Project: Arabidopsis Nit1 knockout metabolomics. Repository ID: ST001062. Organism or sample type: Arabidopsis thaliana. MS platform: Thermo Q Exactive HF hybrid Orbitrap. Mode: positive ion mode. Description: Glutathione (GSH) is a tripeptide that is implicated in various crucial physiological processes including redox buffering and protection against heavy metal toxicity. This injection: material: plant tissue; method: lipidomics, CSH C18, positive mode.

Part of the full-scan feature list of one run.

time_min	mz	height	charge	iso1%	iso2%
5.73	766.6531	1.1e6	1	53	-
5.73	887.5676	1.0e6	-	-	-
5.73	527.4832	7.0e5	1	45	-
5.73	667.5448	6.1e5	1	45	-
5.73	774.2552	5.3e5	1	65	50
5.75	151.0756	1.8e6	-	-	-
5.75	888.5717	6.0e5	1	28	-
5.76	766.5371	5.3e6	1	46	11
5.76	767.6315	2.3e6	1	50	13
5.76	828.6564	2.1e6	1	63	18
5.76	850.6394	1.8e6	1	59	15
5.76	547.3463	1.1e6	1	44	16
5.76	788.5191	8.4e5	-	-	-
5.76	811.6730	8.2e5	-	-	-
5.77	901.5494	8.0e5	1	54	-
5.77	760.5858	7.4e5	1	58	-
5.77	758.5704	6.0e5	1	54	-
5.77	508.5823	5.6e5	1	38	-
5.78	537.5363	4.4e6	1	39	8
5.78	532.4404	3.6e6	1	33	6
5.78	791.5660	1.3e6	1	52	21
5.78	515.4136	1.2e6	1	33	-
5.78	919.5590	8.2e5	1	69	29
5.78	624.6412	5.9e5	1	36	-
5.78	265.1805	5.6e5	-	-	-
5.78	540.5359	3.1e6	1	43	8
5.78	800.6173	1.2e6	1	51	-
5.78	868.6078	1.2e6	1	49	19
5.78	206.0896	9.1e5	-	-	-
5.78	834.5995	6.3e5	1	53	-
5.79	770.5708	1.4e6	1	51	17
5.79	131.1631	1.3e6	-	-	-
5.80	562.5182	6.2e5	-	-	-
5.81	993.6503	2.0e6	1	57	19
5.81	747.6087	5.5e5	1	64	-
5.81	988.6942	6.6e5	1	63	27
5.81	279.1528	5.8e5	-	-	-
5.82	842.5920	3.2e6	1	54	15
5.82	451.3578	2.1e6	1	39	9
5.82	503.4102	1.2e6	1	41	-
5.82	478.3899	9.7e5	1	31	-
5.82	551.4258	8.3e5	1	44	-
5.82	659.5384	5.8e5	1	46	-
5.83	864.5737	8.5e5	1	50	-
5.84	637.5606	2.5e6	1	27	-
5.84	629.4552	1.9e6	1	42	12
5.85	591.4990	4.9e6	1	46	9
5.85	749.6246	4.4e6	1	61	17
5.85	573.4885	2.1e6	1	40	-
5.85	152.1285	1.0e6	-	-	-
5.86	313.2738	1.8e6	1	17	-
5.86	335.2583	1.4e6	1	19	-
5.86	152.1325	6.9e5	-	-	-
5.87	508.5824	2.0e6	1	42	-
5.87	662.5735	1.1e6	1	45	22
5.87	617.5148	9.1e5	1	40	-
5.87	671.4398	5.3e5	1	42	-
5.88	1165.0091	1.0e6	1	88	38
5.88	767.6340	6.5e5	1	57	-
5.88	131.1625	1.6e6	-	-	-
5.88	473.3997	8.9e5	1	46	-
5.88	753.5489	7.2e5	-	-	-
5.88	754.5522	6.0e5	-	-	-
5.89	686.4401	5.4e6	-	-	-
5.89	574.5177	4.9e6	1	38	-
5.89	778.5909	4.8e6	1	47	14
5.89	707.4923	4.1e6	-	-	-
5.89	165.8606	2.4e6	2	14	-
5.89	736.5439	2.2e6	1	54	7
5.89	165.8651	1.5e6	-	-	-
5.89	800.6565	1.2e6	-	-	-
5.89	170.1171	1.1e6	-	-	-
5.89	166.1113	1.0e6	-	-	-
5.89	748.5927	9.5e5	-	-	-
5.89	731.4919	9.4e5	1	39	-
5.89	856.6076	9.4e5	-	-	-
5.89	607.3919	9.3e5	1	34	-
5.89	406.7942	6.9e5	2	57	-
5.89	701.4110	6.8e5	1	49	-
5.89	664.3921	6.8e5	-	-	-
5.89	166.1158	6.7e5	-	-	-
5.89	170.1217	6.3e5	-	-	-
5.89	723.5086	6.1e5	-	-	-
5.89	722.5308	6.1e5	-	-	-
5.89	792.6057	6.0e5	-	-	-
5.89	812.5806	5.9e5	1	52	-
5.89	793.6102	5.5e5	-	-	-
5.89	801.6208	5.5e5	-	-	-
5.89	694.4963	5.3e5	-	-	-
5.90	214.1021	1.5e6	-	-	-
5.90	160.0230	5.7e5	-	-	-
5.91	687.4436	1.4e6	-	-	-
5.91	800.6169	1.1e6	-	-	-
5.91	848.5059	6.1e5	-	-	-
5.91	857.6106	5.1e5	-	-	-
5.92	805.6119	5.9e5	-	-	-
5.92	801.6589	5.9e5	-	-	-
5.92	888.5716	5.0e5	1	37	-
5.93	214.0804	1.8e6	-	-	-
5.94	503.4103	7.1e5	1	30	-
